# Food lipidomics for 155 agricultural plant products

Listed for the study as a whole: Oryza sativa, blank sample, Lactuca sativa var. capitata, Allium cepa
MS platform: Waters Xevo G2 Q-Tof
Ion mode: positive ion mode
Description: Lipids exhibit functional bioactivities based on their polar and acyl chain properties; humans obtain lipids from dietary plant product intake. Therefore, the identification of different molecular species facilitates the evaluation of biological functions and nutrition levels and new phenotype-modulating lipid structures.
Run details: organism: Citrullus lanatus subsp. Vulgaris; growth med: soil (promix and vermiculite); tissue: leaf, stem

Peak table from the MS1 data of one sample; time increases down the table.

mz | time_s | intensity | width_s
188.963 | 688 | 3.8e2 | 2
1195.131 | 689 | 8.4e2 | 4
892.521 | 689 | 4.1e2 | 2
199.171 | 689 | 3.5e2 | 4
137.108 | 689 | 3.2e2 | 3
872.564 | 689 | 5.8e2 | 2
1286.017 | 689 | 4.5e2 | 2
241.147 | 689 | 4.2e2 | 1
1284.011 | 689 | 3.4e2 | 3
1197.104 | 689 | 3.2e2 | 2
142.123 | 690 | 5.1e2 | 2
167.034 | 690 | 3.4e2 | 2
409.381 | 690 | 9.6e2 | 4
149.022 | 690 | 7.8e2 | 2
338.343 | 690 | 4.6e2 | 4
114.093 | 690 | 1.1e3 | 2
690.506 | 690 | 4.4e2 | 3
139.126 | 690 | 4.4e2 | 1
410.391 | 690 | 3.6e2 | 2
890.907 | 691 | 3.8e2 | 3
156.138 | 691 | 4.9e2 | 2
712.478 | 691 | 4.5e2 | 1
536.428 | 691 | 6.8e2 | 2
139.123 | 692 | 4.5e2 | 4
536.439 | 692 | 4.4e2 | 3
717.448 | 692 | 4.2e2 | 2
714.510 | 692 | 3.6e2 | 3
893.535 | 692 | 6.1e2 | 3
427.381 | 692 | 4.3e2 | 8
1197.148 | 692 | 3.2e2 | 1
251.185 | 692 | 5.1e2 | 2
979.935 | 692 | 3.4e2 | 2
955.910 | 692 | 4.8e2 | 2
712.504 | 692 | 4.5e2 | 1
142.125 | 693 | 4.1e2 | 1
954.908 | 693 | 3.9e2 | 3
183.151 | 693 | 7.3e2 | 4
199.171 | 693 | 5.1e2 | 4
875.532 | 693 | 4.2e2 | 2
954.936 | 694 | 4.0e2 | 3
894.546 | 694 | 5.4e2 | 2
155.117 | 694 | 5.8e2 | 6
155.120 | 695 | 5.7e2 | 2
118.090 | 695 | 4.7e2 | 2
996.978 | 695 | 3.3e2 | 2
188.958 | 695 | 9.8e2 | 10
125.107 | 695 | 7.9e2 | 1
142.126 | 695 | 5.9e2 | 1
893.548 | 695 | 4.4e2 | 4
712.477 | 695 | 4.0e2 | 2
894.525 | 695 | 6.6e2 | 2
167.034 | 695 | 6.5e2 | 3
171.150 | 695 | 5.8e2 | 13
156.134 | 695 | 3.2e2 | 4
151.121 | 696 | 5.9e2 | 3
279.159 | 696 | 5.5e2 | 6
118.085 | 696 | 3.7e2 | 3
892.911 | 696 | 3.2e2 | 2
450.352 | 696 | 5.8e2 | 2
112.093 | 696 | 3.6e2 | 2
128.107 | 697 | 1.0e3 | 11
690.511 | 697 | 4.9e2 | 1
280.160 | 697 | 4.3e2 | 1
142.123 | 697 | 4.1e2 | 4
717.428 | 697 | 3.6e2 | 2
409.387 | 697 | 3.2e2 | 6
125.104 | 697 | 4.4e2 | 3
301.214 | 697 | 4.1e2 | 4
171.132 | 697 | 3.7e2 | 2
137.107 | 697 | 3.4e2 | 2
158.154 | 697 | 4.0e2 | 2
871.589 | 698 | 6.8e2 | 3
129.104 | 698 | 5.5e2 | 2
156.138 | 698 | 3.2e2 | 6
536.432 | 699 | 4.5e2 | 3
155.113 | 699 | 3.2e2 | 2
190.960 | 699 | 8.7e2 | 2
188.955 | 699 | 7.4e2 | 3
871.571 | 700 | 5.8e2 | 2
780.557 | 700 | 5.0e2 | 1
710.471 | 700 | 3.4e2 | 2
893.547 | 700 | 6.2e2 | 2
690.504 | 700 | 4.6e2 | 6
301.219 | 700 | 4.4e2 | 3
137.103 | 700 | 4.6e2 | 1
139.123 | 700 | 5.1e2 | 4
199.170 | 700 | 5.0e2 | 4
279.154 | 700 | 3.8e2 | 4
714.493 | 700 | 3.4e2 | 2
392.285 | 701 | 4.0e2 | 5
142.124 | 701 | 3.3e2 | 1
151.125 | 701 | 6.7e2 | 6
871.551 | 701 | 5.7e2 | 2
403.228 | 701 | 3.2e2 | 2
183.150 | 701 | 5.4e2 | 2
427.385 | 701 | 3.3e2 | 2
871.580 | 702 | 8.7e2 | 2
279.159 | 702 | 4.7e2 | 2
450.359 | 703 | 4.0e2 | 7
907.524 | 703 | 1.3e3 | 1
613.482 | 703 | 8.8e2 | 2
756.548 | 703 | 7.9e2 | 2
766.650 | 703 | 6.5e2 | 1
142.124 | 703 | 5.6e2 | 2
760.588 | 703 | 5.6e2 | 2
785.586 | 703 | 5.2e2 | 2
937.522 | 703 | 4.8e2 | 1
758.562 | 704 | 9.4e2 | 3
786.598 | 704 | 6.1e2 | 2
1022.967 | 704 | 5.0e2 | 1
784.602 | 704 | 4.3e2 | 3
954.617 | 704 | 7.5e2 | 1
798.530 | 704 | 6.8e2 | 2
784.561 | 704 | 4.3e2 | 2
781.557 | 704 | 3.7e2 | 2
190.958 | 704 | 9.3e2 | 2
427.374 | 704 | 6.9e2 | 5
118.088 | 704 | 5.8e2 | 1
690.507 | 704 | 5.3e2 | 4
536.437 | 704 | 4.7e2 | 3
759.566 | 705 | 3.5e2 | 3
121.126 | 705 | 3.2e2 | 3
171.152 | 705 | 4.9e2 | 5
155.118 | 706 | 7.9e2 | 8
409.372 | 706 | 7.9e2 | 3
279.154 | 706 | 3.9e2 | 6
1022.952 | 706 | 7.0e2 | 2
409.383 | 706 | 6.6e2 | 3
872.580 | 706 | 4.7e2 | 2
1023.950 | 706 | 1.0e3 | 2
188.958 | 706 | 1.1e3 | 3
1064.976 | 706 | 3.5e2 | 2
1022.966 | 707 | 1.4e3 | 5
689.503 | 707 | 4.4e2 | 4
112.114 | 707 | 3.6e2 | 2
171.146 | 707 | 3.5e2 | 2
894.520 | 707 | 3.2e2 | 2
450.356 | 707 | 4.7e2 | 3
128.108 | 708 | 9.8e2 | 5
147.934 | 708 | 8.8e2 | 3
409.389 | 708 | 7.3e2 | 3
129.100 | 708 | 3.3e2 | 2
142.124 | 708 | 6.4e2 | 3
871.562 | 708 | 1.2e3 | 2
712.485 | 708 | 4.4e2 | 4
151.126 | 708 | 4.6e2 | 3
1063.995 | 709 | 3.5e2 | 3
171.151 | 709 | 4.9e2 | 4
199.174 | 709 | 3.6e2 | 2
279.161 | 709 | 4.7e2 | 2
1066.013 | 709 | 3.8e2 | 3
142.119 | 709 | 5.2e2 | 2
137.109 | 709 | 4.5e2 | 4
873.586 | 709 | 3.4e2 | 2
1023.969 | 710 | 1.3e3 | 3
155.115 | 710 | 8.6e2 | 2
128.105 | 710 | 7.3e2 | 2
183.153 | 710 | 5.9e2 | 2
149.021 | 710 | 5.8e2 | 2
156.141 | 710 | 4.6e2 | 2
872.560 | 711 | 5.5e2 | 2
871.583 | 711 | 4.5e2 | 4
171.158 | 711 | 3.2e2 | 1
392.288 | 711 | 8.4e2 | 3
736.762 | 711 | 4.7e2 | 2
158.155 | 711 | 3.9e2 | 4
536.446 | 711 | 3.3e2 | 3
149.024 | 711 | 1.1e3 | 16
756.556 | 711 | 3.2e2 | 3
151.122 | 712 | 6.7e2 | 4
766.737 | 712 | 3.2e2 | 4
170.156 | 712 | 3.2e2 | 4
128.108 | 712 | 8.7e2 | 3
736.790 | 712 | 6.4e2 | 6
139.128 | 712 | 3.7e2 | 2
1023.968 | 712 | 6.7e2 | 2
895.555 | 712 | 3.9e2 | 3
188.959 | 713 | 1.1e3 | 12
737.793 | 713 | 3.9e2 | 1
155.123 | 713 | 3.7e2 | 2
156.137 | 713 | 3.6e2 | 6
969.947 | 713 | 5.0e2 | 3
1063.986 | 713 | 3.2e2 | 1
712.495 | 714 | 6.4e2 | 2
121.123 | 714 | 4.4e2 | 2
716.521 | 714 | 3.5e2 | 4
171.152 | 714 | 4.6e2 | 2
690.490 | 714 | 4.0e2 | 3
171.144 | 714 | 3.6e2 | 3
450.354 | 714 | 6.1e2 | 9
893.543 | 714 | 5.0e2 | 2
969.932 | 714 | 4.6e2 | 6
219.174 | 714 | 3.5e2 | 4
129.104 | 715 | 5.4e2 | 2
207.164 | 715 | 5.8e2 | 2
151.126 | 715 | 5.0e2 | 5
217.104 | 715 | 4.5e2 | 2
149.024 | 716 | 9.6e2 | 3
872.562 | 716 | 7.2e2 | 1
251.176 | 716 | 4.2e2 | 2
156.112 | 716 | 3.8e2 | 2
125.107 | 716 | 1.0e3 | 1
712.484 | 716 | 6.3e2 | 1
968.941 | 716 | 5.9e2 | 7
207.161 | 716 | 5.0e2 | 6
209.080 | 716 | 3.4e2 | 1
895.545 | 716 | 3.3e2 | 4
155.119 | 717 | 6.5e2 | 11
167.035 | 717 | 4.3e2 | 3
279.160 | 717 | 3.3e2 | 2
251.189 | 717 | 3.2e2 | 2
536.430 | 717 | 4.7e2 | 5
714.503 | 717 | 4.5e2 | 2
427.368 | 717 | 3.6e2 | 2
872.579 | 718 | 4.5e2 | 3
427.378 | 718 | 5.9e2 | 5
142.123 | 718 | 6.0e2 | 1
171.147 | 718 | 6.5e2 | 2
199.175 | 718 | 3.9e2 | 2
156.141 | 719 | 3.5e2 | 4
714.507 | 719 | 5.9e2 | 2
688.499 | 719 | 5.6e2 | 4
129.104 | 719 | 4.3e2 | 4
158.154 | 719 | 5.2e2 | 2
871.570 | 720 | 8.3e2 | 3
151.124 | 720 | 6.4e2 | 4
671.451 | 720 | 4.8e2 | 1
1170.073 | 720 | 5.0e2 | 2
170.154 | 720 | 3.6e2 | 7
114.090 | 721 | 5.1e2 | 2
893.530 | 721 | 4.0e2 | 3
156.137 | 721 | 3.3e2 | 2
688.487 | 721 | 6.6e2 | 7
155.117 | 721 | 5.5e2 | 2
171.153 | 721 | 4.0e2 | 3
450.357 | 722 | 3.9e2 | 4
371.322 | 722 | 3.3e2 | 2
712.484 | 722 | 3.4e2 | 2
427.380 | 722 | 5.1e2 | 4
392.293 | 722 | 3.2e2 | 2
142.123 | 723 | 5.5e2 | 6
114.087 | 723 | 3.8e2 | 1
780.552 | 723 | 3.6e2 | 2
139.123 | 723 | 6.2e2 | 12
1034.946 | 723 | 3.7e2 | 3
450.365 | 723 | 4.1e2 | 3
188.958 | 723 | 8.3e2 | 12
171.148 | 723 | 5.2e2 | 4
714.509 | 723 | 3.4e2 | 6
1170.097 | 723 | 3.3e2 | 3
155.111 | 723 | 3.2e2 | 4
151.123 | 725 | 6.7e2 | 1
171.135 | 725 | 4.3e2 | 2
183.149 | 725 | 8.3e2 | 12
125.108 | 725 | 5.2e2 | 4
301.217 | 725 | 3.3e2 | 2
536.423 | 725 | 3.2e2 | 2
170.128 | 726 | 1.3e3 | 7
872.577 | 726 | 4.0e2 | 3
428.378 | 726 | 3.3e2 | 2
147.932 | 726 | 1.1e3 | 27
392.287 | 726 | 5.8e2 | 4
693.446 | 727 | 4.9e2 | 1
450.361 | 727 | 4.8e2 | 2
129.102 | 727 | 5.6e2 | 6
118.087 | 727 | 3.7e2 | 2
536.438 | 727 | 6.7e2 | 3
151.125 | 727 | 5.5e2 | 1
149.023 | 727 | 8.4e2 | 7
167.034 | 727 | 5.5e2 | 3
279.160 | 727 | 5.1e2 | 3
114.088 | 727 | 3.5e2 | 2
688.498 | 728 | 8.3e2 | 2
824.763 | 728 | 3.9e2 | 2
139.122 | 729 | 6.8e2 | 3
918.933 | 729 | 5.5e2 | 3
156.140 | 729 | 4.0e2 | 2
151.117 | 729 | 3.6e2 | 2
146.118 | 729 | 7.4e2 | 2
199.169 | 729 | 4.4e2 | 2
149.931 | 730 | 1.1e3 | 21
436.337 | 730 | 3.2e2 | 1
301.212 | 730 | 5.8e2 | 6
170.136 | 730 | 8.4e2 | 3
871.574 | 730 | 6.6e2 | 2
158.153 | 731 | 7.1e2 | 2
392.291 | 731 | 4.9e2 | 2
918.919 | 731 | 3.6e2 | 3
147.935 | 731 | 7.6e2 | 2
121.123 | 731 | 3.2e2 | 2
209.151 | 731 | 3.4e2 | 1
893.521 | 731 | 3.3e2 | 2
894.543 | 732 | 5.0e2 | 7
872.572 | 732 | 4.7e2 | 3
199.165 | 732 | 3.3e2 | 2
142.123 | 732 | 5.9e2 | 1
279.155 | 732 | 5.1e2 | 4
219.174 | 732 | 3.2e2 | 4
151.123 | 732 | 5.8e2 | 6
712.490 | 732 | 5.0e2 | 1
167.038 | 732 | 3.7e2 | 5
188.958 | 733 | 7.9e2 | 6
688.492 | 733 | 6.8e2 | 3
125.107 | 733 | 6.4e2 | 2
536.436 | 733 | 6.1e2 | 3
128.108 | 733 | 1.2e3 | 17
920.919 | 733 | 5.3e2 | 4
895.550 | 733 | 3.6e2 | 2
206.156 | 733 | 3.5e2 | 2
693.444 | 733 | 3.4e2 | 2
118.090 | 733 | 3.4e2 | 2
155.118 | 733 | 6.6e2 | 2
147.927 | 733 | 9.2e2 | 2
301.216 | 733 | 6.2e2 | 1
139.121 | 733 | 5.9e2 | 2
758.563 | 733 | 4.3e2 | 2
918.955 | 733 | 3.9e2 | 2
129.099 | 733 | 3.3e2 | 2
195.121 | 734 | 3.5e2 | 2
893.555 | 735 | 4.9e2 | 3
190.958 | 735 | 1.0e3 | 9
125.112 | 735 | 4.5e2 | 1
872.569 | 735 | 3.6e2 | 2
199.171 | 735 | 5.5e2 | 8
871.580 | 736 | 7.3e2 | 3
139.122 | 736 | 5.6e2 | 2
409.382 | 736 | 3.2e2 | 1
170.128 | 736 | 1.2e3 | 6
128.104 | 736 | 8.3e2 | 2
427.378 | 736 | 5.7e2 | 3
171.118 | 736 | 4.7e2 | 1
961.958 | 736 | 4.3e2 | 2
894.538 | 736 | 3.8e2 | 2
279.158 | 737 | 3.9e2 | 5
118.089 | 737 | 3.5e2 | 1
712.485 | 737 | 4.1e2 | 2
391.279 | 737 | 1.6e3 | 2
158.156 | 737 | 5.1e2 | 2
758.548 | 737 | 3.9e2 | 3
171.148 | 737 | 7.3e2 | 5
156.138 | 737 | 4.4e2 | 2
690.514 | 737 | 4.3e2 | 4
450.359 | 738 | 4.9e2 | 5
139.117 | 738 | 5.5e2 | 2
893.538 | 738 | 4.9e2 | 3
714.509 | 738 | 4.4e2 | 6
301.214 | 738 | 3.8e2 | 3
170.155 | 738 | 3.5e2 | 7
710.459 | 739 | 5.2e2 | 2
427.382 | 739 | 5.0e2 | 3
392.293 | 739 | 4.0e2 | 3
151.116 | 740 | 5.7e2 | 2
536.432 | 740 | 5.5e2 | 7
894.542 | 740 | 3.6e2 | 2
170.130 | 740 | 1.6e3 | 9
392.287 | 740 | 5.5e2 | 4
156.133 | 740 | 4.2e2 | 2
301.217 | 740 | 3.9e2 | 2
693.449 | 740 | 3.9e2 | 4
712.485 | 740 | 3.2e2 | 2
207.163 | 741 | 4.5e2 | 3
872.570 | 741 | 3.7e2 | 2
137.104 | 741 | 3.4e2 | 3
183.150 | 741 | 8.7e2 | 13
149.024 | 741 | 1.1e3 | 9
171.151 | 741 | 5.9e2 | 2
690.502 | 741 | 4.1e2 | 3
188.957 | 741 | 9.3e2 | 4
893.533 | 741 | 5.4e2 | 2
871.578 | 742 | 8.1e2 | 5
450.345 | 742 | 5.2e2 | 5
892.534 | 742 | 3.9e2 | 3
118.087 | 742 | 3.7e2 | 7
125.107 | 742 | 7.3e2 | 4
893.553 | 743 | 5.1e2 | 8
873.564 | 743 | 3.2e2 | 3
128.104 | 743 | 7.2e2 | 2
151.124 | 743 | 5.7e2 | 3
536.430 | 743 | 5.0e2 | 2
199.170 | 744 | 4.3e2 | 3
427.379 | 744 | 8.1e2 | 2
279.158 | 744 | 3.4e2 | 3
871.578 | 744 | 4.9e2 | 3
392.281 | 744 | 3.9e2 | 3
450.365 | 744 | 5.0e2 | 3
190.959 | 745 | 5.3e2 | 2
156.140 | 745 | 4.3e2 | 6
188.955 | 745 | 9.2e2 | 2
893.536 | 745 | 4.4e2 | 3
128.107 | 746 | 1.1e3 | 8
427.367 | 746 | 4.6e2 | 1
427.384 | 746 | 4.3e2 | 4
710.474 | 746 | 4.5e2 | 2
111.088 | 747 | 5.8e2 | 3
716.514 | 747 | 3.2e2 | 2
199.172 | 747 | 3.6e2 | 2
125.107 | 748 | 8.0e2 | 3
392.294 | 748 | 4.8e2 | 6
714.493 | 748 | 4.4e2 | 3
188.957 | 748 | 9.2e2 | 4
